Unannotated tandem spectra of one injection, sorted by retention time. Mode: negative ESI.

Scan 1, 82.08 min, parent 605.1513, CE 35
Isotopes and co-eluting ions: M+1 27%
269.1870 / 100
311.2042 / 3
400.9888 / 1
431.0591 / 1
443.2635 / 7
455.1295 / 2
473.1610 / 34
545.1606 / 35
560.3770 / 2
561.1629 / 1
563.2957 / 64

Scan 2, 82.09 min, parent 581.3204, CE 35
169.1907 / 4
218.9179 / 2
281.0355 / 7
318.9914 / 3
330.9250 / 16
381.1478 / 6
421.1500 / 3
431.1168 / 5
433.1434 / 4
435.3710 / 3
445.4805 / 4
459.2592 / 2
491.2385 / 3
495.3319 / 2
504.4190 / 100
513.1823 / 6
519.0674 / 3
521.4416 / 7
537.3626 / 12
561.0804 / 5
563.1534 / 9
564.6227 / 4

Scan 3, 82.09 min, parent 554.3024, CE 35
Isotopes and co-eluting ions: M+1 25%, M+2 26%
212.9339 / 1
225.1333 / 10
243.0909 / 4
299.1432 / 2
355.1138 / 2
381.6999 / 1
413.2080 / 2
436.6935 / 1
452.2571 / 3
474.1745 / 3
480.3323 / 1
484.3250 / 3
493.5567 / 4
504.3392 / 100
508.1183 / 3
522.6479 / 2
527.3972 / 8
536.5129 / 10
537.5567 / 6
544.8708 / 5

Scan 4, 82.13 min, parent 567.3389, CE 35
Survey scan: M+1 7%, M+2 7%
307.3603 / 2
395.3092 / 1
422.1632 / 1
477.5822 / 3
504.2614 / 5
505.2577 / 23
506.3521 / 44
507.3997 / 100
509.0767 / 1
521.4708 / 2
539.3767 / 3
547.3132 / 1
549.4526 / 7

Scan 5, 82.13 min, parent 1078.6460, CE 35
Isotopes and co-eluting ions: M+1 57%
442.9799 / 27
733.6398 / 22
748.6417 / 100
800.1140 / 20
971.5007 / 13
1034.5303 / 35

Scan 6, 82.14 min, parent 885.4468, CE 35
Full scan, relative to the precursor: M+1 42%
306.9629 / 28
351.3168 / 30
397.2916 / 100
415.4996 / 29
530.8534 / 27
565.5883 / 32
576.5291 / 42
607.2327 / 55
624.8011 / 42
625.5028 / 75
651.5976 / 43
721.4233 / 59
767.5314 / 94
797.6893 / 29
825.0477 / 37
825.8646 / 48
839.0508 / 35
839.8048 / 30
841.2807 / 66
864.8522 / 59
866.8913 / 86
867.7336 / 44

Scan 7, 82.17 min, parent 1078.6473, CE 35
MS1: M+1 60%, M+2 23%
559.4171 / 28
748.5802 / 100
815.2424 / 17
1015.1062 / 16

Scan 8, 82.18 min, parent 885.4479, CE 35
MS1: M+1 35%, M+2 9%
310.0807 / 21
335.1299 / 21
351.2142 / 25
380.8690 / 11
397.2784 / 17
416.4376 / 12
425.5137 / 17
469.7267 / 23
471.3236 / 19
495.5605 / 8
505.1490 / 19
523.5483 / 16
607.5526 / 28
625.3204 / 31
651.3081 / 18
723.5591 / 10
765.7757 / 10
779.4356 / 19
781.5590 / 9
797.6137 / 12
841.5569 / 58
867.3923 / 100

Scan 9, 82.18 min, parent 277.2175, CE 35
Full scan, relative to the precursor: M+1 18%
127.0216 / 1
134.1490 / 3
136.9074 / 1
163.0853 / 1
180.1369 / 2
204.9754 / 3
217.1330 / 2
219.0698 / 3
231.2509 / 2
233.2679 / 100
249.1330 / 2
257.2269 / 11
259.2937 / 42
261.2729 / 3

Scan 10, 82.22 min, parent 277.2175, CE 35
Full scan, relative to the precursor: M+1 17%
106.9660 / 1
159.1568 / 3
163.1863 / 2
179.2067 / 5
182.8792 / 4
191.0397 / 2
219.1396 / 3
233.2783 / 100
235.1387 / 1
241.0815 / 1
257.2841 / 8
259.3186 / 38
260.2928 / 1
261.1620 / 3

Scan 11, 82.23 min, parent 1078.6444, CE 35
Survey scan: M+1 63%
447.3026 / 14
748.5719 / 100
1021.9004 / 50
1034.8384 / 20
1035.6332 / 24

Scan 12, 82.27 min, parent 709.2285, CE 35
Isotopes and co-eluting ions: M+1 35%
223.2215 / 2
277.3428 / 6
279.3353 / 20
280.3026 / 7
281.2030 / 6
284.1988 / 2
445.1250 / 3
447.4149 / 7
449.4006 / 3
459.2928 / 5
471.2230 / 100
514.5367 / 11
515.2019 / 56
621.5451 / 2
646.8209 / 2
649.2297 / 3
662.1045 / 2
663.1625 / 1
665.1227 / 5
680.8892 / 1
690.7354 / 4
691.5135 / 17

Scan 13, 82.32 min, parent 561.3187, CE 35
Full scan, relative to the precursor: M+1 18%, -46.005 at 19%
235.2046 / 1
253.1299 / 3
254.0257 / 4
255.1645 / 4
277.2252 / 39
278.1982 / 51
279.2308 / 24
291.3026 / 1
293.1577 / 1
373.3147 / 2
385.1520 / 3
486.4940 / 2
498.5645 / 4
501.2139 / 3
503.3924 / 3
513.4496 / 9
514.2060 / 37
515.1238 / 100
517.4816 / 4
541.1573 / 2
542.5391 / 3
543.4545 / 4

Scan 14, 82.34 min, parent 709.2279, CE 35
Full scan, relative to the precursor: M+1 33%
213.1669 / 2
249.2542 / 2
279.3464 / 31
310.0724 / 2
441.1705 / 2
447.1663 / 3
450.3912 / 2
455.2629 / 2
456.2283 / 4
457.3732 / 3
459.2590 / 4
471.2365 / 100
472.2067 / 74
477.3007 / 3
484.0237 / 2
515.0385 / 76
516.1252 / 52
608.1934 / 2
649.8840 / 4
651.5312 / 3
691.3774 / 29
692.3907 / 14

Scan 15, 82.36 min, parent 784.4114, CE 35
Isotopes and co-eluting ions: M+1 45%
236.2027 / 24
253.1844 / 7
281.9865 / 1
454.2051 / 8
472.3590 / 8
495.1645 / 2
498.3562 / 5
508.2957 / 4
512.5498 / 1
516.1796 / 8
665.3866 / 2
686.1646 / 2
693.6089 / 2
697.1731 / 8
710.2629 / 4
724.5636 / 7
738.5648 / 4
740.1276 / 3
748.4590 / 100
750.3846 / 5
764.0593 / 1
766.3789 / 9

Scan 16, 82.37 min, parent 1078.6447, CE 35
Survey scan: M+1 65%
473.4812 / 21
802.4252 / 21
927.0620 / 47
993.4043 / 100
1003.9847 / 48
1043.8875 / 35
1064.5154 / 45

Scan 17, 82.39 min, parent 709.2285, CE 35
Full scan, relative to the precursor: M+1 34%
277.2974 / 3
279.2102 / 42
280.2435 / 4
281.8207 / 3
319.2021 / 2
447.2557 / 4
448.1176 / 2
449.2976 / 2
455.4027 / 2
459.3025 / 3
471.2296 / 100
472.2371 / 52
473.1511 / 3
477.1671 / 6
514.4814 / 14
515.0960 / 51
516.1107 / 36
649.4554 / 1
681.2456 / 2
690.7388 / 2
691.4155 / 22
692.4250 / 5

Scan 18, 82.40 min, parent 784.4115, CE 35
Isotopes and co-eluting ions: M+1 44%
234.1262 / 2
235.0089 / 2
236.2597 / 43
249.1928 / 42
250.2229 / 2
253.1838 / 4
472.0953 / 3
508.3637 / 2
516.1921 / 10
604.3839 / 4
652.3605 / 2
697.3461 / 5
704.1038 / 4
706.1325 / 2
709.9132 / 2
724.7043 / 4
736.3161 / 3
740.2700 / 2
748.4581 / 100
750.5842 / 5
765.9413 / 2
766.5792 / 3

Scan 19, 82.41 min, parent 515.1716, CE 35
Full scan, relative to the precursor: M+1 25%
193.0316 / 26
253.1818 / 6
254.0142 / 2
277.2120 / 71
278.2919 / 95
309.3220 / 5
335.2551 / 2
347.0400 / 8
369.4414 / 5
397.0978 / 3
441.4130 / 3
447.1844 / 4
452.3965 / 2
453.2633 / 2
454.4133 / 4
456.3544 / 8
457.7856 / 3
469.3851 / 24
471.3207 / 100
483.0158 / 7
496.5811 / 9
497.3324 / 11

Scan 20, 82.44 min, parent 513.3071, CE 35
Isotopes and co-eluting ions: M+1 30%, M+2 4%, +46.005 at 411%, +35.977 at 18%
193.0212 / 47
253.2116 / 4
254.1096 / 10
277.2635 / 34
279.3379 / 38
307.1750 / 4
319.1342 / 3
333.2071 / 3
335.4099 / 5
347.2786 / 7
351.2497 / 6
425.2505 / 4
439.5202 / 4
457.4020 / 3
469.2809 / 18
471.3364 / 100
472.0825 / 3
479.1145 / 4
483.2065 / 9
487.4163 / 3
496.1889 / 4
497.2559 / 17

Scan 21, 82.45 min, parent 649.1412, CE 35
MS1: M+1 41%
340.0715 / 2
345.2952 / 4
354.1215 / 3
413.3791 / 2
467.4098 / 2
472.2943 / 2
506.7817 / 2
515.2095 / 2
535.0953 / 5
551.0819 / 2
553.2198 / 2
565.5153 / 5
589.0745 / 7
590.7963 / 3
591.7407 / 3
605.1317 / 100
607.1973 / 2
613.3085 / 9
619.5411 / 4
621.5012 / 3
630.5212 / 6
631.5335 / 8

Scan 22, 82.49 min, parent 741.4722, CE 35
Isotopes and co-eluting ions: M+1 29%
277.3271 / 13
279.3301 / 5
280.2546 / 5
283.3415 / 3
445.2564 / 1
460.3973 / 2
483.2145 / 2
487.1823 / 2
501.3397 / 1
503.4248 / 2
505.3538 / 100
547.1588 / 1
695.2621 / 2
723.1431 / 5

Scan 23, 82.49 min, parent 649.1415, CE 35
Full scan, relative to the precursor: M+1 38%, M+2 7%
290.2077 / 2
425.3994 / 1
447.2165 / 1
458.3644 / 3
492.2639 / 1
497.8647 / 1
515.1433 / 2
517.0657 / 2
519.3117 / 2
551.5178 / 2
561.0449 / 3
565.3569 / 3
585.3959 / 2
587.0167 / 3
588.7289 / 3
590.0714 / 2
605.1533 / 100
607.0532 / 1
617.6431 / 3
629.4174 / 2
630.3427 / 4
631.3699 / 10

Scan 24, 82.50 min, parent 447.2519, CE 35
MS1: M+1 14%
279.2634 / 100
389.4083 / 1
429.3394 / 3

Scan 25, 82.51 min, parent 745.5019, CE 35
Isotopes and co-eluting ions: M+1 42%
255.2467 / 73
256.2064 / 32
279.2406 / 100
280.3258 / 29
294.0143 / 3
391.0692 / 6
415.3824 / 23
416.4445 / 13
465.2387 / 11
483.2904 / 13
484.2405 / 4
489.2267 / 14
490.3299 / 13
507.4487 / 6
508.7225 / 15
509.4740 / 7
510.4502 / 9
586.5818 / 3
656.2386 / 4
681.7754 / 14
682.4496 / 7
700.2361 / 5

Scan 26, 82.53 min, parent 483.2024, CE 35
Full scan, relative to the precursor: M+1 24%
227.1964 / 9
255.2871 / 100
316.2512 / 3
329.2466 / 3
335.1860 / 18
343.1370 / 4
353.2682 / 3
355.1228 / 3
367.2208 / 4
381.2775 / 10
409.1503 / 7
417.0390 / 3
420.3444 / 6
421.3854 / 10
423.4074 / 9
436.9263 / 5
439.0732 / 10
447.4359 / 12
452.7142 / 3
453.5357 / 5
464.4082 / 14
465.3265 / 24

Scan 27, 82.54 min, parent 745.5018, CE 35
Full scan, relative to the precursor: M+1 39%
255.2600 / 71
279.2136 / 100
280.2394 / 44
281.3062 / 5
391.4678 / 6
415.2690 / 33
416.2327 / 9
465.7838 / 6
483.0863 / 7
489.3929 / 4
507.3803 / 18
508.4998 / 21
509.4656 / 15
510.5129 / 18
640.9438 / 4
677.2947 / 4
682.1292 / 27
686.8278 / 7
699.6970 / 4
726.0065 / 8
728.3941 / 7
729.2891 / 5

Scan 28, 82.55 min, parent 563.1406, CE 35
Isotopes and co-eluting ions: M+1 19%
269.0464 / 100
311.1332 / 4
371.3119 / 2
413.1531 / 1
431.3076 / 21
443.0521 / 4
502.4479 / 1
516.1092 / 4
544.4496 / 2
545.4119 / 2

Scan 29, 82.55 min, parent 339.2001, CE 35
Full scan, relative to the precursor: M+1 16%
118.8596 / 1
170.1057 / 4
182.9845 / 100
184.0120 / 10
185.0248 / 2
197.1187 / 2
198.0204 / 2
210.8688 / 2
212.1936 / 3
225.2170 / 3
239.2758 / 2
253.0755 / 2
275.3084 / 6
279.2370 / 3
281.2293 / 2
283.3128 / 1
293.2157 / 2
295.2340 / 15
320.2590 / 3
321.2150 / 46
323.3480 / 7

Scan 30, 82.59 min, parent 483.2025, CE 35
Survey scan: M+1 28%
152.8685 / 11
227.0496 / 9
245.2132 / 3
255.2841 / 100
335.2675 / 18
367.1790 / 7
381.3264 / 3
391.2882 / 3
393.4660 / 3
399.3305 / 3
415.2425 / 4
417.0175 / 8
420.3689 / 5
421.3983 / 9
436.9574 / 7
438.9246 / 12
447.1597 / 4
453.4628 / 5
455.2088 / 4
464.7873 / 26
465.4470 / 43
466.4693 / 4

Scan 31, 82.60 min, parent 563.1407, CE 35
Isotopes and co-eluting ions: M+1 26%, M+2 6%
225.0682 / 1
269.0576 / 100
310.9279 / 2
341.0870 / 1
371.1549 / 2
413.1894 / 1
431.1207 / 20
443.1882 / 6
500.1606 / 2
544.3392 / 1
545.5582 / 1

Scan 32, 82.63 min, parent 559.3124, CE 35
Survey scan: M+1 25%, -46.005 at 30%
235.2215 / 1
253.1217 / 13
277.2838 / 84
513.1184 / 100
541.3759 / 2

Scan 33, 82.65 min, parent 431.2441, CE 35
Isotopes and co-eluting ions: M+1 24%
144.9908 / 100
163.0096 / 6
268.1413 / 1
269.1782 / 9
285.3306 / 8
367.4445 / 1
371.3108 / 2
373.1806 / 1
385.2301 / 1
387.0601 / 3
388.7348 / 3
412.2679 / 2
413.2536 / 6

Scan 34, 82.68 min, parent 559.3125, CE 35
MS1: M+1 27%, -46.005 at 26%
235.1906 / 2
253.1682 / 10
277.3305 / 90
513.1032 / 100
514.9859 / 2

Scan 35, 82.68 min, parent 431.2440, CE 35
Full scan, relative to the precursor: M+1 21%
145.0052 / 100
163.0793 / 4
269.0843 / 3
285.2778 / 8
385.0208 / 1
387.2309 / 2
413.2679 / 5
415.0933 / 1

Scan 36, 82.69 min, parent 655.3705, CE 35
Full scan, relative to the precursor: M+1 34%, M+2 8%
187.0778 / 6
234.8565 / 1
249.1939 / 5
253.2309 / 2
261.1837 / 2
405.2126 / 23
423.2410 / 100
423.8636 / 1
493.2792 / 1
637.3505 / 3

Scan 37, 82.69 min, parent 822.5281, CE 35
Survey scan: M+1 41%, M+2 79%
279.1291 / 3
474.0299 / 1
542.3934 / 1
599.2382 / 1
636.5370 / 1
676.5954 / 3
750.2083 / 2
751.3875 / 2
762.3478 / 100
786.7476 / 2
796.9036 / 1
803.7223 / 3

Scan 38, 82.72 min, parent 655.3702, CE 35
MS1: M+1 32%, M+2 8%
187.1985 / 7
261.1117 / 2
387.0467 / 1
405.2512 / 21
423.2915 / 100
493.4218 / 1
637.4884 / 3

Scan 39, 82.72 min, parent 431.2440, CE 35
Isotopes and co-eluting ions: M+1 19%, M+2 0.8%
145.0033 / 100
146.0205 / 15
162.9758 / 4
285.2200 / 9
286.1887 / 5
414.1639 / 2
417.2538 / 2

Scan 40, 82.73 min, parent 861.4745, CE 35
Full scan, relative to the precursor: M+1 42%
253.2693 / 2
260.1941 / 41
277.2486 / 4
303.2815 / 10
304.1342 / 3
321.1983 / 100
345.1425 / 2
347.2866 / 6
387.1726 / 4
443.5092 / 3
539.8646 / 2
557.5535 / 2
589.8259 / 1
601.4868 / 2
656.4441 / 1
699.9028 / 1
763.2629 / 2
815.4621 / 2
827.5147 / 1
842.0639 / 2
843.4747 / 58
844.4699 / 4

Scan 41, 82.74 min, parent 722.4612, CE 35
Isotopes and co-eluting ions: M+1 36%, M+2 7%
476.5723 / 1
496.4084 / 1
606.2050 / 1
660.7000 / 2
662.3818 / 100
675.7440 / 4
676.4888 / 9
686.8948 / 2
704.2139 / 4

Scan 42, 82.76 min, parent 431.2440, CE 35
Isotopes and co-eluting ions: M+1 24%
144.9574 / 100
146.0538 / 15
163.1187 / 3
285.2341 / 7
286.3024 / 3
413.2575 / 2

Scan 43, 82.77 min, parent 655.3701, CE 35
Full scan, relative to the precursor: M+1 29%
187.1573 / 7
188.1705 / 1
243.1387 / 2
249.2429 / 10
250.1909 / 3
253.0472 / 3
261.1209 / 3
405.2177 / 23
406.2740 / 17
423.2601 / 100
424.2230 / 52
494.3839 / 2
564.0926 / 1
637.3791 / 2
638.4603 / 4

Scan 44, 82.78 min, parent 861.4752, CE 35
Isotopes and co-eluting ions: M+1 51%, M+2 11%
260.2562 / 38
277.2516 / 3
303.2062 / 7
321.3171 / 100
345.2643 / 2
347.3026 / 4
472.3669 / 2
539.2580 / 4
540.3879 / 5
565.4265 / 2
566.8441 / 1
583.3945 / 7
601.3423 / 2
656.3713 / 3
688.6392 / 1
815.6376 / 8
817.6562 / 3
821.0585 / 2
830.2380 / 1
842.9142 / 2
843.5574 / 80
844.6601 / 1

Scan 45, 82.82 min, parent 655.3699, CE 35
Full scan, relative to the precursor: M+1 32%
188.2121 / 1
210.9927 / 2
249.2156 / 7
250.2986 / 4
253.1091 / 3
261.1938 / 2
262.0792 / 2
405.1801 / 26
406.3428 / 22
423.2636 / 100
424.3204 / 75
493.2103 / 2
494.5647 / 1
510.4133 / 1
572.6186 / 1

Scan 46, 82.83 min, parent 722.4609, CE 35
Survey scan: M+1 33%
465.2636 / 1
480.5351 / 1
484.1532 / 3
614.0040 / 1
661.8253 / 5
662.4573 / 100
676.2531 / 12
678.4138 / 2
704.1636 / 2
704.8492 / 1

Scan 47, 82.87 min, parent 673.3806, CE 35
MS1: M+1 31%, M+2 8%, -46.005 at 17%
209.1494 / 3
249.1430 / 15
255.2333 / 6
279.1655 / 4
280.2957 / 9
391.4534 / 42
419.4070 / 3
432.4055 / 7
484.9083 / 52
485.5166 / 7
510.3604 / 3
567.0942 / 4
601.3123 / 6
605.1711 / 15
609.2337 / 3
611.7812 / 4
627.1543 / 100
629.0717 / 21
637.3255 / 5
652.9593 / 7
655.3004 / 14
656.3178 / 4

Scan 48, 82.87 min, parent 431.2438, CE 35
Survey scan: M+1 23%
144.9328 / 100
145.9547 / 61
147.0724 / 8
162.9749 / 4
164.1121 / 2
285.3162 / 6
287.2526 / 3
387.1468 / 2
414.3306 / 2
415.4975 / 3

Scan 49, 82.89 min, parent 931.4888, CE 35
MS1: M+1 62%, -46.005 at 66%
281.1805 / 16
299.3688 / 35
368.8657 / 48
380.8101 / 20
515.3867 / 34
696.3342 / 35
699.0241 / 41
730.9982 / 76
763.1659 / 47
765.6588 / 24
769.2657 / 100
798.4232 / 62
813.4671 / 57
872.8027 / 33
887.7931 / 28
899.4617 / 26
903.3923 / 70
916.1033 / 45

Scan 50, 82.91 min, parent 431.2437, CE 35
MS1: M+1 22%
145.0226 / 100
146.0298 / 59
147.0276 / 10
152.9910 / 1
163.1337 / 3
164.0751 / 2
285.2454 / 4
286.3185 / 7
287.2451 / 2
387.1596 / 2
414.3530 / 3
415.3311 / 3

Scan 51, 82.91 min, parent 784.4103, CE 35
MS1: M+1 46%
236.2066 / 52
249.1433 / 43
252.9884 / 11
347.3850 / 3
426.3914 / 3
454.2537 / 36
497.8094 / 4
498.4239 / 3
508.4228 / 5
516.2711 / 16
552.3526 / 4
691.6259 / 2
697.1783 / 8
712.9025 / 2
724.6258 / 4
730.5850 / 3
738.7163 / 5
739.9164 / 2
748.4659 / 100
749.9174 / 4
750.5970 / 7
766.6812 / 5

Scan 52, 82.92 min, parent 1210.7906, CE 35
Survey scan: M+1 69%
431.3717 / 53
764.3638 / 42
807.9385 / 100
1032.1779 / 64
1096.3120 / 25

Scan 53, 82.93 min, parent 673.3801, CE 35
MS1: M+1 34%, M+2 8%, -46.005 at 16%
235.2229 / 5
249.1952 / 26
253.2882 / 8
256.2808 / 3
342.3074 / 3
391.4291 / 54
392.1346 / 3
395.0947 / 3
447.9471 / 3
465.1461 / 4
469.4286 / 4
485.0981 / 82
490.8889 / 4
527.5368 / 3
597.0884 / 4
605.2545 / 5
609.2849 / 3
627.0877 / 100
628.9586 / 18
637.6503 / 6
655.0757 / 19
655.6978 / 6

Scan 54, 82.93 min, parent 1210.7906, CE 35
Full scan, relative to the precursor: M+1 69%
432.5043 / 51
667.4426 / 75
681.0762 / 38
693.3276 / 19
765.3836 / 100
779.7484 / 66
859.0740 / 38
1025.6320 / 33
1105.3864 / 46
1166.8890 / 29

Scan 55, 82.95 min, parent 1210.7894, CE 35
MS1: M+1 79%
716.1512 / 27
764.5516 / 100
853.1453 / 62
994.8015 / 32
1080.2571 / 38
1179.5870 / 55

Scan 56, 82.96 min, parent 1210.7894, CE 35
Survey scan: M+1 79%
431.2145 / 27
432.4516 / 20
505.4766 / 80
523.1293 / 32
649.3392 / 18
727.9883 / 80
764.4718 / 43
765.5977 / 63
823.6961 / 21
881.4814 / 100
1017.3193 / 26
1113.6818 / 18
1149.5657 / 72
1167.8416 / 37
1193.1406 / 29

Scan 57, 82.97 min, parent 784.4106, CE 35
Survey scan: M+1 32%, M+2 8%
236.2017 / 48
249.2671 / 53
252.9524 / 5
439.1949 / 4
454.3859 / 72
472.3744 / 7
498.4299 / 4
508.2532 / 9
516.3128 / 6
552.2023 / 2
573.0342 / 3
688.3478 / 2
721.4011 / 2
724.5782 / 4
728.0025 / 3
738.1941 / 3
739.7175 / 4
740.8928 / 2
748.3931 / 100
749.5158 / 4
750.3802 / 7
765.9705 / 4

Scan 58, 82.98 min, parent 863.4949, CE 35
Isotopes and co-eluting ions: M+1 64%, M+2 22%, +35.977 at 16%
293.0165 / 29
322.3784 / 20
431.0005 / 15
442.9568 / 14
541.5125 / 13
579.1367 / 16
642.2673 / 14
656.3583 / 52
687.2579 / 31
710.2270 / 13
732.4686 / 20
747.5738 / 19
773.2943 / 24
782.0374 / 30
815.7189 / 20
816.5999 / 34
817.3857 / 53
819.5649 / 100
829.2686 / 12
843.1895 / 31
844.1504 / 18
845.4669 / 49

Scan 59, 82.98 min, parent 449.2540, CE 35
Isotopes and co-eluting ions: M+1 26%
167.0397 / 2
279.3478 / 6
281.3387 / 100
347.3763 / 1
359.3099 / 1
361.2809 / 2
377.2160 / 2
381.2125 / 4
391.3521 / 2
396.9868 / 2
405.3623 / 3
431.4066 / 33

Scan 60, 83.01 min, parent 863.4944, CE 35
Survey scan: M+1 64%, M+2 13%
370.2434 / 24
398.3260 / 18
423.0159 / 13
492.8913 / 22
536.5425 / 18
547.5000 / 18
583.2498 / 12
607.4047 / 28
655.7388 / 20
696.1764 / 14
703.6765 / 17
704.7497 / 18
779.4335 / 25
785.4864 / 32
800.7526 / 13
802.0703 / 29
814.6418 / 21
817.4633 / 53
818.6885 / 21
819.4837 / 15
833.1055 / 20
845.4816 / 100

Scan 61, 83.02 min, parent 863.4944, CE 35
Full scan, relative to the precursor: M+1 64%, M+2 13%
296.9036 / 21
333.0858 / 20
534.6025 / 19
537.1072 / 24
568.2916 / 17
609.6368 / 50
654.2986 / 25
710.2118 / 16
778.0735 / 24
780.6968 / 20
787.0866 / 21
804.2010 / 42
804.9858 / 15
805.8211 / 44
818.0557 / 15
819.9093 / 87
820.9802 / 19
822.0770 / 38
826.1230 / 53
828.7590 / 100
843.8741 / 17
846.5201 / 23

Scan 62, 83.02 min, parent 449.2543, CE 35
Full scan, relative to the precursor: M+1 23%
185.0146 / 2
281.3302 / 100
365.3034 / 2
403.3269 / 2
405.3904 / 2
429.1135 / 2
431.3391 / 67

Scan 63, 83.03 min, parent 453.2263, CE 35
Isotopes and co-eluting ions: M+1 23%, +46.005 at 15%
144.9996 / 49
145.8592 / 2
163.1050 / 13
207.1531 / 2
226.1978 / 1
255.2780 / 4
287.1516 / 5
289.2197 / 24
290.3046 / 2
305.2345 / 5
307.2861 / 44
333.2157 / 11
363.3501 / 6
365.2380 / 4
367.0436 / 1
391.4546 / 4
393.3789 / 2
407.3409 / 6
409.3620 / 100
410.4109 / 3
416.2730 / 2
435.4582 / 8

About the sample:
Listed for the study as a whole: Petroselinum crispum, blank sample
Acquired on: LTQ-FT (Thermo Fisher Scientific)
Sample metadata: cultivar: Paramount; organism: Petroselinum crispum; tissue: shoot; treatment: greenhouse grown, 34S labeled
Project: LC-MS analysis of parsley
